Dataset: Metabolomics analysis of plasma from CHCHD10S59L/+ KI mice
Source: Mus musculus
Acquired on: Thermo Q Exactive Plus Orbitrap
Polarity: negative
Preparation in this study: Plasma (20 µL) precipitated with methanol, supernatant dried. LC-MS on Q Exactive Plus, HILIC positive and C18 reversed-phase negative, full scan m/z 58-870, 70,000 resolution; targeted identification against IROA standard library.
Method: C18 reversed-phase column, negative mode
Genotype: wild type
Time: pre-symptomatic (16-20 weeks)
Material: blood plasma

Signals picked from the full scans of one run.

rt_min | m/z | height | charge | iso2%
12.50 | 371.244 | 3.7e6 | 1 | -
12.50 | 271.228 | 2.6e6 | 1 | -
12.57 | 295.228 | 9.7e6 | 1 | 2
12.57 | 363.216 | 1.7e6 | 1 | 4
12.63 | 293.213 | 7.4e6 | 1 | 2
12.63 | 529.282 | 1.5e6 | 1 | 8
12.66 | 236.096 | 2.3e6 | 1 | -
12.68 | 243.197 | 1.5e6 | 1 | -
12.68 | 271.228 | 1.2e6 | 1 | -
12.74 | 299.223 | 1.4e6 | 1 | -
12.76 | 319.228 | 3.0e6 | 1 | 4
12.80 | 391.286 | 1.4e6 | 1 | 6
12.87 | 297.186 | 2.2e6 | 1 | -
12.87 | 297.244 | 3.7e6 | 1 | 2
12.90 | 295.228 | 5.8e6 | 1 | -
12.90 | 117.918 | 1.1e6 | - | -
12.93 | 264.128 | 2.7e6 | - | -
12.98 | 117.918 | 1.2e6 | - | -
12.98 | 353.201 | 6.5e6 | - | -
13.00 | 354.204 | 1.2e6 | 1 | -
13.01 | 316.948 | 2.7e6 | - | -
13.06 | 538.316 | 3.7e6 | 1 | 5
13.06 | 310.932 | 1.9e6 | - | -
13.06 | 378.919 | 1.8e6 | - | -
13.06 | 384.936 | 1.4e6 | - | -
13.06 | 257.212 | 1.3e6 | 1 | -
13.07 | 117.918 | 1.3e6 | - | -
13.09 | 248.961 | 3.6e6 | - | -
13.09 | 313.239 | 2.3e6 | 1 | 3
13.11 | 242.944 | 3.2e6 | - | -
13.11 | 297.244 | 1.1e6 | 1 | -
13.12 | 117.918 | 1.3e6 | - | -
13.15 | 564.332 | 3.0e6 | 1 | -
13.16 | 399.276 | 1.5e6 | 1 | 4
13.18 | 269.213 | 1.3e6 | 1 | -
13.19 | 117.918 | 1.3e6 | - | -
13.20 | 299.260 | 1.4e6 | 1 | -
13.22 | 117.918 | 1.3e6 | - | -
13.25 | 397.227 | 3.1e6 | - | -
13.25 | 545.276 | 5.1e6 | 1 | 7
13.26 | 117.918 | 1.4e6 | - | -
13.32 | 612.332 | 2.0e6 | 1 | 9
13.33 | 589.335 | 1.3e6 | - | -
13.34 | 529.282 | 4.9e6 | 1 | 7
13.35 | 588.332 | 4.2e6 | - | -
13.35 | 632.319 | 4.9e6 | 1 | 8
13.36 | 441.253 | 1.2e6 | - | -
13.36 | 564.331 | 3.3e7 | 1 | 6
13.36 | 700.307 | 1.8e6 | 1 | -
13.46 | 271.228 | 4.2e6 | 1 | 2
13.47 | 429.286 | 1.4e6 | 1 | 4
13.51 | 117.918 | 1.4e6 | - | -
13.59 | 608.355 | 1.5e6 | 1 | 9
13.60 | 609.322 | 3.6e6 | - | -
13.61 | 626.278 | 1.1e6 | - | -
13.62 | 540.331 | 1.3e8 | 1 | 5
13.62 | 480.310 | 2.4e6 | - | -
13.62 | 530.303 | 1.4e6 | - | -
13.63 | 608.319 | 1.2e7 | - | -
13.65 | 529.282 | 2.9e6 | 1 | 9
13.66 | 594.342 | 1.2e6 | 1 | 10
13.67 | 676.307 | 3.4e6 | 1 | -
13.67 | 744.295 | 1.1e6 | - | -
13.69 | 117.918 | 1.1e6 | - | -
13.70 | 471.381 | 1.5e6 | 1 | -
13.72 | 327.127 | 1.1e6 | 1 | -
13.78 | 299.260 | 2.9e6 | 1 | 2
13.78 | 117.918 | 1.8e6 | - | -
13.79 | 131.943 | 1.2e6 | - | -
13.85 | 681.298 | 6.8e6 | 1 | 9
13.86 | 566.347 | 2.5e7 | 1 | 6
13.86 | 634.335 | 3.6e6 | 1 | 8
13.86 | 702.323 | 1.4e6 | 1 | 8
13.89 | 497.397 | 3.4e6 | 1 | 5
13.89 | 583.343 | 2.3e6 | 1 | 9
13.98 | 353.143 | 1.4e6 | 1 | -
13.98 | 89.023 | 1.2e6 | - | -
13.99 | 341.143 | 4.0e6 | 1 | 2
13.99 | 241.217 | 2.3e6 | 1 | -
13.99 | 384.936 | 2.1e6 | 1 | -
13.99 | 253.218 | 1.6e6 | 1 | -
13.99 | 452.924 | 1.6e6 | - | -
14.00 | 311.169 | 5.6e6 | 1 | -
14.00 | 514.894 | 1.2e6 | 1 | -
14.00 | 130.943 | 3.6e7 | 1 | 3
14.00 | 116.920 | 1.8e7 | 1 | 5
14.00 | 117.918 | 4.7e6 | - | -
14.00 | 131.943 | 3.8e6 | 1 | -
14.00 | 128.949 | 1.5e6 | - | -
14.00 | 100.925 | 1.2e6 | 1 | -
14.01 | 115.920 | 1.7e8 | - | -
14.01 | 116.927 | 2.5e7 | 1 | 3
14.01 | 99.925 | 1.0e7 | - | -
14.01 | 113.925 | 8.6e6 | - | -
14.01 | 132.922 | 4.4e6 | - | -
14.01 | 144.923 | 4.2e6 | 1 | 3
14.01 | 117.927 | 2.9e6 | 1 | -
14.01 | 378.919 | 2.5e6 | 1 | -
14.01 | 446.907 | 1.6e6 | 1 | -
14.01 | 114.933 | 1.4e6 | - | -
14.03 | 349.275 | 1.5e6 | 1 | 4
14.03 | 665.424 | 1.5e6 | 1 | -
14.05 | 664.421 | 4.0e6 | - | -
14.05 | 554.347 | 1.7e6 | 1 | -
14.13 | 327.233 | 2.7e6 | 1 | 3
14.13 | 726.458 | 1.5e6 | - | -
14.15 | 303.233 | 1.9e6 | 1 | 3
14.16 | 117.918 | 1.5e6 | - | -
14.18 | 279.233 | 3.4e6 | 1 | 2
14.19 | 379.158 | 1.2e6 | 1 | -
14.21 | 511.412 | 1.9e6 | 1 | 6
14.21 | 597.359 | 1.5e6 | 1 | 10
14.21 | 117.918 | 1.5e6 | - | -
14.22 | 131.943 | 1.2e6 | - | -
14.27 | 117.918 | 1.5e6 | - | -
14.30 | 853.566 | 1.5e6 | 1 | -
14.32 | 852.563 | 3.2e6 | - | -
14.32 | 636.389 | 1.1e6 | - | -
14.35 | 117.918 | 1.3e6 | - | -
14.38 | 327.291 | 3.3e6 | 1 | 3
14.38 | 568.363 | 4.9e7 | 1 | 6
14.38 | 636.351 | 7.1e6 | 1 | 8
14.38 | 704.338 | 2.3e6 | 1 | 7
14.39 | 117.918 | 1.2e6 | - | -
14.41 | 223.181 | 1.4e6 | - | -
14.43 | 355.159 | 4.4e6 | 1 | 2
14.43 | 255.233 | 4.2e6 | 1 | 2
14.43 | 323.221 | 2.9e6 | 1 | 2
14.43 | 391.209 | 1.6e6 | 1 | -
14.54 | 117.918 | 1.7e6 | - | -
14.59 | 281.249 | 4.6e6 | 1 | 2
14.59 | 349.237 | 1.4e6 | 1 | -
14.60 | 381.174 | 1.3e6 | 1 | 5
14.62 | 692.452 | 1.7e6 | 1 | 9
14.63 | 294.183 | 1.5e6 | 1 | -
14.66 | 293.180 | 1.1e7 | - | -
14.67 | 131.943 | 1.2e6 | - | -
14.71 | 131.943 | 1.1e6 | - | -
14.77 | 327.255 | 1.1e6 | 1 | -
14.85 | 131.943 | 1.1e6 | - | -
14.97 | 131.943 | 1.2e6 | - | -
15.07 | 383.190 | 3.5e6 | 1 | -
15.07 | 283.265 | 2.5e6 | 1 | -
15.07 | 351.252 | 1.1e6 | 1 | -
15.09 | 447.135 | 1.3e6 | - | -
15.13 | 834.552 | 3.3e6 | 1 | 14
15.20 | 131.943 | 1.6e6 | 1 | -
15.24 | 325.185 | 2.9e6 | - | -
15.27 | 832.536 | 4.6e6 | 1 | -
15.52 | 666.061 | 3.5e6 | 1 | -
15.52 | 818.557 | 2.2e6 | 1 | 15
15.55 | 564.345 | 1.1e6 | 1 | 11
15.60 | 862.584 | 1.5e6 | 1 | -
15.73 | 860.568 | 2.2e6 | 1 | -
15.76 | 816.541 | 2.1e6 | 1 | -
15.78 | 457.373 | 8.5e6 | 1 | 4
15.78 | 385.315 | 1.2e6 | 1 | 3
15.90 | 337.206 | 2.1e6 | - | -
16.23 | 535.386 | 1.7e6 | - | -
16.38 | 519.391 | 1.5e6 | 1 | 7
16.43 | 100.932 | 1.5e6 | - | -
16.44 | 113.925 | 5.5e6 | - | -
16.44 | 530.271 | 2.5e6 | 1 | 11
16.44 | 116.920 | 1.2e7 | 1 | 1
16.44 | 381.232 | 2.2e6 | 1 | 4
16.44 | 485.274 | 1.9e6 | - | -
16.44 | 486.281 | 1.4e6 | 1 | 7
16.45 | 115.920 | 1.1e8 | - | -
16.45 | 117.918 | 3.1e6 | 1 | -
16.45 | 130.943 | 2.5e7 | 1 | 3
16.45 | 131.943 | 2.9e6 | - | -
16.45 | 132.922 | 2.8e6 | - | -
16.45 | 128.949 | 1.2e6 | - | -
